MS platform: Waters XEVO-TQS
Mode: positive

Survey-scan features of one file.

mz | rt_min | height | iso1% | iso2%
611.673 | 1.43 | 3.8e7 | - | -
611.929 | 1.43 | 3.6e7 | - | -
454.974 | 1.43 | 3.5e7 | - | -
611.801 | 1.43 | 3.5e7 | - | -
759.019 | 1.43 | 3.3e7 | - | -
611.417 | 1.43 | 3.2e7 | - | -
455.166 | 1.43 | 3.2e7 | - | -
454.718 | 1.43 | 3.1e7 | - | -
758.891 | 1.43 | 3.0e7 | - | -
612.313 | 1.43 | 2.8e7 | - | -
536.013 | 1.43 | 2.7e7 | - | -
535.885 | 1.43 | 2.6e7 | - | -
535.821 | 1.43 | 2.5e7 | - | -
240.330 | 1.50 | 4.2e7 | - | -
303.644 | 1.50 | 3.9e7 | - | -
240.010 | 1.50 | 3.9e7 | - | -
240.074 | 1.50 | 3.9e7 | - | -
240.266 | 1.50 | 3.8e7 | - | -
240.458 | 1.50 | 3.3e7 | - | -
239.818 | 1.50 | 2.9e7 | - | -
388.272 | 1.50 | 2.9e7 | - | -
388.016 | 1.50 | 2.7e7 | - | -
240.138 | 1.52 | 3.8e7 | - | -
240.394 | 1.52 | 3.8e7 | - | -
239.882 | 1.52 | 3.6e7 | - | -
239.946 | 1.52 | 3.5e7 | - | -
305.692 | 1.52 | 3.4e7 | - | -
240.522 | 1.52 | 3.0e7 | - | -
388.336 | 1.52 | 2.8e7 | - | -
388.464 | 1.52 | 2.7e7 | - | -
334.756 | 1.52 | 2.7e7 | - | -
362.730 | 1.52 | 2.6e7 | - | -
452.798 | 1.56 | 1.3e8 | - | -
452.862 | 1.56 | 1.3e8 | - | -
452.926 | 1.56 | 1.3e8 | - | -
452.990 | 1.56 | 1.3e8 | - | -
453.054 | 1.56 | 1.3e8 | - | -
453.118 | 1.56 | 1.3e8 | - | -
229.126 | 1.71 | 4.5e7 | - | -
229.254 | 1.71 | 4.2e7 | - | -
228.998 | 1.71 | 4.2e7 | - | -
229.318 | 1.71 | 4.1e7 | - | -
229.382 | 1.71 | 3.9e7 | - | -
228.870 | 1.71 | 3.9e7 | - | -
267.154 | 1.71 | 3.4e7 | - | -
266.897 | 1.71 | 3.4e7 | - | -
229.446 | 1.71 | 2.8e7 | - | -
267.346 | 1.71 | 2.7e7 | - | -
228.934 | 1.73 | 4.5e7 | - | -
229.062 | 1.73 | 4.4e7 | - | -
229.190 | 1.73 | 4.4e7 | - | -
228.742 | 1.73 | 3.9e7 | - | -
228.806 | 1.73 | 3.8e7 | - | -
266.961 | 1.73 | 3.5e7 | - | -
267.218 | 1.73 | 3.4e7 | - | -
267.025 | 1.73 | 3.2e7 | - | -
266.833 | 1.73 | 3.2e7 | - | -
267.282 | 1.73 | 3.1e7 | - | -
266.705 | 1.73 | 3.0e7 | - | -
267.089 | 1.73 | 3.0e7 | - | -
266.769 | 1.73 | 2.9e7 | - | -
750.954 | 1.83 | 3.1e7 | - | -
750.890 | 1.85 | 3.2e7 | - | -
751.146 | 1.85 | 3.0e7 | - | -
750.762 | 1.85 | 3.0e7 | - | -
736.553 | 1.85 | 2.8e7 | - | -
737.577 | 1.85 | 2.6e7 | - | -
736.809 | 1.87 | 4.2e7 | - | -
736.873 | 1.87 | 4.2e7 | - | -
737.065 | 1.87 | 4.2e7 | - | -
737.001 | 1.87 | 4.1e7 | - | -
736.937 | 1.87 | 4.1e7 | - | -
737.129 | 1.87 | 3.9e7 | - | -
736.745 | 1.87 | 3.8e7 | - | -
737.257 | 1.87 | 3.7e7 | - | -
736.680 | 1.87 | 3.6e7 | - | -
737.193 | 1.87 | 3.6e7 | - | -
751.082 | 1.87 | 3.3e7 | - | -
750.826 | 1.87 | 3.2e7 | - | -
736.617 | 1.87 | 3.2e7 | - | -
737.321 | 1.87 | 3.1e7 | - | -
751.018 | 1.87 | 3.0e7 | - | -
750.634 | 1.87 | 3.0e7 | - | -
751.210 | 1.87 | 2.9e7 | - | -
737.961 | 1.87 | 2.6e7 | - | -
738.025 | 1.87 | 2.5e7 | - | -
715.174 | 1.94 | 3.3e7 | - | -
714.534 | 1.94 | 2.6e7 | - | -
233.031 | 1.96 | 5.2e7 | - | -
232.839 | 1.96 | 4.8e7 | - | -
232.967 | 1.96 | 4.7e7 | - | -
233.160 | 1.96 | 4.7e7 | - | -
233.224 | 1.96 | 4.6e7 | - | -
232.775 | 1.96 | 4.1e7 | - | -
232.711 | 1.96 | 4.0e7 | - | -
232.647 | 1.96 | 3.7e7 | - | -
233.352 | 1.96 | 3.5e7 | - | -
232.583 | 1.96 | 3.2e7 | - | -
233.096 | 1.98 | 4.9e7 | - | -
232.903 | 1.98 | 4.6e7 | - | -
233.288 | 1.98 | 4.3e7 | - | -
714.790 | 1.98 | 3.6e7 | - | -
714.598 | 1.98 | 3.1e7 | - | -
137.320 | 1.98 | 2.8e7 | - | -
137.192 | 2.00 | 4.1e7 | - | -
714.854 | 2.00 | 3.9e7 | - | -
714.918 | 2.00 | 3.8e7 | - | -
715.110 | 2.00 | 3.5e7 | - | -
136.680 | 2.00 | 3.3e7 | - | -
136.616 | 2.00 | 2.9e7 | - | -
137.000 | 2.02 | 4.0e7 | - | -
137.128 | 2.02 | 3.9e7 | - | -
136.936 | 2.02 | 3.8e7 | - | -
715.046 | 2.02 | 3.8e7 | - | -
714.982 | 2.02 | 3.7e7 | - | -
136.808 | 2.02 | 3.7e7 | - | -
136.744 | 2.02 | 3.5e7 | - | -
137.256 | 2.02 | 3.3e7 | - | -
715.302 | 2.02 | 2.8e7 | - | -
136.552 | 2.02 | 2.7e7 | - | -
136.872 | 2.04 | 3.8e7 | - | -
714.726 | 2.04 | 3.7e7 | - | -
137.064 | 2.04 | 3.7e7 | - | -
833.010 | 2.09 | 3.0e7 | - | -
833.906 | 2.09 | 2.7e7 | - | -
714.662 | 2.11 | 3.5e7 | - | -
715.238 | 2.11 | 3.2e7 | - | -
832.946 | 2.11 | 3.1e7 | - | -
833.778 | 2.11 | 2.7e7 | - | -
694.628 | 2.11 | 2.7e7 | - | -
834.098 | 2.11 | 2.6e7 | - | -
612.313 | 2.13 | 2.7e7 | - | -
712.486 | 2.15 | 3.2e7 | - | -
408.757 | 2.21 | 3.5e7 | - | -
487.685 | 2.23 | 3.0e7 | - | -
832.306 | 2.23 | 2.8e7 | - | -
288.664 | 2.23 | 2.6e7 | - | -
288.151 | 2.25 | 1.0e8 | - | -
288.023 | 2.25 | 9.4e7 | - | -
288.343 | 2.25 | 9.2e7 | - | -
287.959 | 2.25 | 8.7e7 | - | -
288.471 | 2.25 | 8.3e7 | - | -
287.895 | 2.25 | 7.6e7 | - | -
287.831 | 2.25 | 6.9e7 | - | -
287.767 | 2.25 | 5.7e7 | - | -
736.745 | 2.25 | 4.3e7 | - | -
734.248 | 2.25 | 4.1e7 | - | -
409.461 | 2.25 | 3.1e7 | - | -
833.138 | 2.25 | 3.0e7 | - | -
408.693 | 2.25 | 2.8e7 | - | -
751.082 | 2.25 | 2.7e7 | - | -
288.215 | 2.27 | 9.4e7 | - | -
288.279 | 2.27 | 9.2e7 | - | -
288.087 | 2.27 | 8.7e7 | - | -
288.407 | 2.27 | 8.5e7 | - | -
288.535 | 2.27 | 6.7e7 | - | -
288.599 | 2.27 | 4.7e7 | - | -
287.703 | 2.27 | 3.7e7 | - | -
833.074 | 2.27 | 2.8e7 | - | -
759.467 | 2.29 | 2.6e7 | - | -
694.436 | 2.32 | 4.3e7 | - | -
831.986 | 2.32 | 3.8e7 | - | -
694.564 | 2.32 | 3.0e7 | - | -
831.858 | 2.34 | 3.6e7 | - | -
694.500 | 2.34 | 3.5e7 | - | -
737.193 | 2.36 | 4.4e7 | - | -
612.313 | 2.36 | 2.9e7 | - | -
136.232 | 2.38 | 1.1e8 | - | -
136.168 | 2.38 | 1.0e8 | - | -
135.783 | 2.38 | 9.9e7 | - | -
136.296 | 2.38 | 9.0e7 | - | -
135.591 | 2.38 | 7.8e7 | - | -
738.025 | 2.38 | 2.8e7 | - | -
136.040 | 2.40 | 1.2e8 | - | -
135.847 | 2.40 | 1.2e8 | - | -
135.975 | 2.40 | 1.1e8 | - | -
136.104 | 2.40 | 1.1e8 | - | -
135.911 | 2.40 | 1.1e8 | - | -
135.655 | 2.40 | 9.7e7 | - | -
135.719 | 2.40 | 9.6e7 | - | -
136.360 | 2.40 | 6.2e7 | - | -
827.890 | 2.40 | 6.2e7 | - | -
828.018 | 2.40 | 6.0e7 | - | -
828.082 | 2.40 | 5.9e7 | - | -
135.527 | 2.40 | 5.2e7 | - | -
828.210 | 2.40 | 5.2e7 | - | -
828.338 | 2.40 | 4.0e7 | - | -
828.402 | 2.40 | 3.9e7 | - | -
828.850 | 2.40 | 3.6e7 | - | -
136.424 | 2.40 | 3.5e7 | - | -
827.506 | 2.40 | 3.5e7 | - | -
828.594 | 2.40 | 3.3e7 | - | -
828.722 | 2.40 | 3.2e7 | - | -
827.826 | 2.42 | 5.5e7 | - | -
828.274 | 2.42 | 4.8e7 | - | -
829.042 | 2.42 | 3.4e7 | - | -
827.762 | 2.44 | 5.9e7 | - | -
827.954 | 2.44 | 5.7e7 | - | -
828.146 | 2.44 | 5.4e7 | - | -
827.698 | 2.44 | 5.1e7 | - | -
827.634 | 2.44 | 4.6e7 | - | -
827.570 | 2.44 | 4.3e7 | - | -
828.658 | 2.44 | 3.2e7 | - | -
828.914 | 2.44 | 3.1e7 | - | -
828.530 | 2.44 | 3.0e7 | - | -
831.730 | 2.46 | 3.3e7 | - | -
828.978 | 2.46 | 3.1e7 | - | -
459.775 | 2.53 | 3.0e7 | - | -
759.339 | 2.55 | 3.1e7 | - | -
737.321 | 2.57 | 3.3e7 | - | -
832.818 | 2.57 | 3.0e7 | - | -
832.690 | 2.57 | 2.8e7 | - | -
737.065 | 2.61 | 4.8e7 | - | -
736.873 | 2.61 | 4.8e7 | - | -
737.001 | 2.61 | 4.8e7 | - | -
736.937 | 2.61 | 4.6e7 | - | -
737.129 | 2.61 | 4.4e7 | - | -
271.955 | 2.61 | 3.8e7 | - | -
271.891 | 2.61 | 3.5e7 | - | -
271.763 | 2.61 | 3.1e7 | - | -
737.961 | 2.61 | 2.9e7 | - | -
738.089 | 2.61 | 2.7e7 | - | -
272.083 | 2.63 | 4.3e7 | - | -
736.617 | 2.63 | 3.9e7 | - | -
272.275 | 2.63 | 3.8e7 | - | -
272.019 | 2.63 | 3.8e7 | - | -
272.147 | 2.63 | 3.7e7 | - | -
271.827 | 2.63 | 3.4e7 | - | -
174.965 | 2.63 | 2.6e7 | - | -
272.211 | 2.65 | 4.3e7 | - | -
736.680 | 2.65 | 3.9e7 | - | -
272.339 | 2.65 | 3.6e7 | - | -
737.257 | 2.67 | 4.1e7 | - | -
272.403 | 2.67 | 3.5e7 | - | -
737.769 | 2.67 | 3.1e7 | - | -
737.897 | 2.67 | 3.0e7 | - | -
737.705 | 2.67 | 2.9e7 | - | -
736.809 | 2.68 | 4.6e7 | - | -
737.833 | 2.68 | 3.0e7 | - | -
515.850 | 2.70 | 2.7e7 | - | -
832.754 | 2.70 | 2.7e7 | - | -
201.982 | 2.76 | 8.2e7 | - | -
202.110 | 2.76 | 7.8e7 | - | -
202.238 | 2.76 | 7.2e7 | - | -
737.385 | 2.76 | 3.2e7 | - | -
261.072 | 2.78 | 8.8e7 | - | -
202.046 | 2.78 | 8.2e7 | - | -
202.174 | 2.78 | 8.1e7 | - | -
260.944 | 2.78 | 7.9e7 | - | -
201.918 | 2.78 | 7.7e7 | - | -
260.816 | 2.78 | 7.5e7 | - | -
260.752 | 2.78 | 7.3e7 | - | -
201.854 | 2.78 | 7.0e7 | - | -
201.790 | 2.78 | 6.9e7 | - | -
202.302 | 2.78 | 6.6e7 | - | -
201.662 | 2.78 | 5.5e7 | - | -
202.366 | 2.78 | 4.8e7 | - | -
260.624 | 2.78 | 4.5e7 | - | -
201.598 | 2.78 | 4.3e7 | - | -
202.430 | 2.78 | 3.1e7 | - | -
261.008 | 2.80 | 8.3e7 | - | -
261.136 | 2.80 | 8.3e7 | - | -
261.264 | 2.80 | 8.2e7 | - | -
261.200 | 2.80 | 8.2e7 | - | -
260.880 | 2.80 | 7.8e7 | - | -
260.688 | 2.80 | 6.1e7 | - | -
201.726 | 2.80 | 5.7e7 | - | -
261.328 | 2.82 | 8.3e7 | - | -
261.392 | 2.82 | 7.2e7 | - | -
261.456 | 2.82 | 4.9e7 | - | -
692.387 | 2.82 | 4.6e7 | - | -
612.313 | 2.82 | 2.7e7 | - | -
694.564 | 2.91 | 2.8e7 | - | -
408.757 | 2.99 | 3.3e7 | - | -
409.461 | 2.99 | 3.1e7 | - | -
240.458 | 3.03 | 2.9e7 | - | -
734.248 | 3.07 | 3.5e7 | - | -
515.850 | 3.12 | 3.2e7 | - | -
174.901 | 3.18 | 4.6e7 | - | -
174.837 | 3.18 | 4.4e7 | - | -
174.709 | 3.18 | 4.3e7 | - | -
174.645 | 3.18 | 4.0e7 | - | -
831.922 | 3.18 | 3.8e7 | - | -
174.517 | 3.18 | 3.7e7 | - | -
832.882 | 3.18 | 3.1e7 | - | -
832.818 | 3.18 | 3.0e7 | - | -
175.029 | 3.20 | 4.5e7 | - | -
174.773 | 3.20 | 4.4e7 | - | -
174.965 | 3.20 | 4.4e7 | - | -
757.547 | 3.20 | 3.9e7 | - | -
175.093 | 3.20 | 3.8e7 | - | -
832.114 | 3.20 | 3.6e7 | - | -
832.050 | 3.20 | 3.6e7 | - | -
174.453 | 3.20 | 3.3e7 | - | -
175.157 | 3.20 | 3.2e7 | - | -
759.403 | 3.20 | 3.1e7 | - | -
832.946 | 3.20 | 3.1e7 | - | -
326.754 | 3.22 | 4.4e7 | - | -
174.581 | 3.22 | 3.7e7 | - | -
239.882 | 3.22 | 3.3e7 | - | -
212.673 | 3.24 | 5.7e7 | - | -
212.993 | 3.24 | 5.5e7 | - | -
213.121 | 3.24 | 4.8e7 | - | -
240.202 | 3.24 | 3.7e7 | - | -
833.074 | 3.24 | 3.2e7 | - | -
212.865 | 3.26 | 6.5e7 | - | -
212.929 | 3.26 | 6.2e7 | - | -
212.801 | 3.26 | 6.0e7 | - | -
212.737 | 3.26 | 6.0e7 | - | -
212.481 | 3.26 | 5.5e7 | - | -
212.609 | 3.26 | 5.4e7 | - | -
212.545 | 3.26 | 5.3e7 | - | -
212.417 | 3.26 | 4.7e7 | - | -
212.353 | 3.26 | 3.7e7 | - | -
327.330 | 3.26 | 3.7e7 | - | -
240.138 | 3.26 | 3.6e7 | - | -
832.178 | 3.26 | 3.6e7 | - | -
759.531 | 3.26 | 3.3e7 | - | -
239.946 | 3.29 | 3.5e7 | - | -
831.666 | 3.29 | 3.1e7 | - | -
759.467 | 3.29 | 2.9e7 | - | -
213.057 | 3.31 | 5.3e7 | - | -
734.248 | 3.33 | 3.8e7 | - | -
759.659 | 3.33 | 3.7e7 | - | -
611.673 | 3.37 | 5.9e7 | - | -
831.794 | 3.37 | 3.5e7 | - | -
536.141 | 3.39 | 5.8e7 | - | -
759.915 | 3.39 | 4.2e7 | - | -
758.379 | 3.39 | 4.0e7 | - | -
759.723 | 3.39 | 3.8e7 | - | -
759.851 | 3.39 | 3.8e7 | - | -
487.557 | 3.41 | 4.8e7 | - | -
758.443 | 3.41 | 4.0e7 | - | -
240.394 | 3.41 | 3.7e7 | - | -
611.417 | 3.43 | 5.6e7 | - | -
612.249 | 3.43 | 5.5e7 | - | -
485.828 | 3.43 | 4.9e7 | - | -
758.507 | 3.43 | 4.1e7 | - | -
536.205 | 3.45 | 5.9e7 | - | -
535.821 | 3.45 | 5.7e7 | - | -
611.481 | 3.45 | 5.7e7 | - | -
685.475 | 3.45 | 4.6e7 | - | -
686.307 | 3.45 | 4.2e7 | - | -
759.787 | 3.45 | 4.0e7 | - | -
326.498 | 3.45 | 3.9e7 | - | -
759.275 | 3.45 | 3.6e7 | - | -
759.595 | 3.45 | 3.5e7 | - | -
459.775 | 3.45 | 3.4e7 | - | -
536.653 | 3.45 | 3.4e7 | - | -
611.545 | 3.47 | 5.6e7 | - | -
240.074 | 3.47 | 4.4e7 | - | -
535.885 | 3.48 | 6.0e7 | - | -
362.666 | 3.48 | 4.1e7 | - | -
487.685 | 3.48 | 3.8e7 | - | -
536.013 | 3.50 | 6.4e7 | - | -
536.077 | 3.50 | 6.1e7 | - | -
759.147 | 3.50 | 4.3e7 | - | -
759.211 | 3.50 | 3.9e7 | - | -
751.786 | 3.52 | 1.3e8 | - | -
751.850 | 3.52 | 1.3e8 | - | -
751.914 | 3.52 | 1.3e8 | - | -
751.978 | 3.52 | 1.3e8 | - | -
752.042 | 3.52 | 1.3e8 | - | -
752.106 | 3.52 | 1.3e8 | - | -
752.170 | 3.52 | 1.3e8 | - | -
751.658 | 3.52 | 1.3e8 | - | -
536.269 | 3.52 | 5.2e7 | - | -
536.333 | 3.52 | 4.6e7 | - | -
760.107 | 3.52 | 4.1e7 | - | -
759.979 | 3.52 | 3.8e7 | - | -
751.722 | 3.54 | 1.3e8 | - | -
752.234 | 3.54 | 1.3e8 | - | -
752.298 | 3.54 | 1.3e8 | - | -
612.377 | 3.54 | 4.2e7 | - | -
751.594 | 3.56 | 1.3e8 | - | -
752.746 | 3.56 | 1.3e8 | - | -
612.185 | 3.56 | 6.2e7 | - | -
535.949 | 3.56 | 6.1e7 | - | -
611.609 | 3.56 | 6.0e7 | - | -
611.353 | 3.56 | 5.9e7 | - | -
611.737 | 3.56 | 5.9e7 | - | -
685.411 | 3.56 | 4.6e7 | - | -
535.565 | 3.56 | 4.1e7 | - | -
752.938 | 3.58 | 1.3e8 | - | -
752.426 | 3.58 | 1.3e8 | - | -
752.554 | 3.58 | 1.3e8 | - | -
752.362 | 3.58 | 1.3e8 | - | -
752.682 | 3.58 | 1.3e8 | - | -
752.874 | 3.58 | 1.3e8 | - | -
753.066 | 3.58 | 1.3e8 | - | -
753.002 | 3.58 | 1.3e8 | - | -
752.810 | 3.58 | 1.3e8 | - | -
751.530 | 3.58 | 1.3e8 | - | -
752.618 | 3.58 | 1.3e8 | - | -
752.490 | 3.58 | 1.3e8 | - | -
753.130 | 3.58 | 1.3e8 | - | -
753.194 | 3.58 | 1.3e8 | - | -
753.258 | 3.58 | 1.2e8 | - | -
751.466 | 3.58 | 1.0e8 | - | -
753.322 | 3.58 | 1.0e8 | - | -
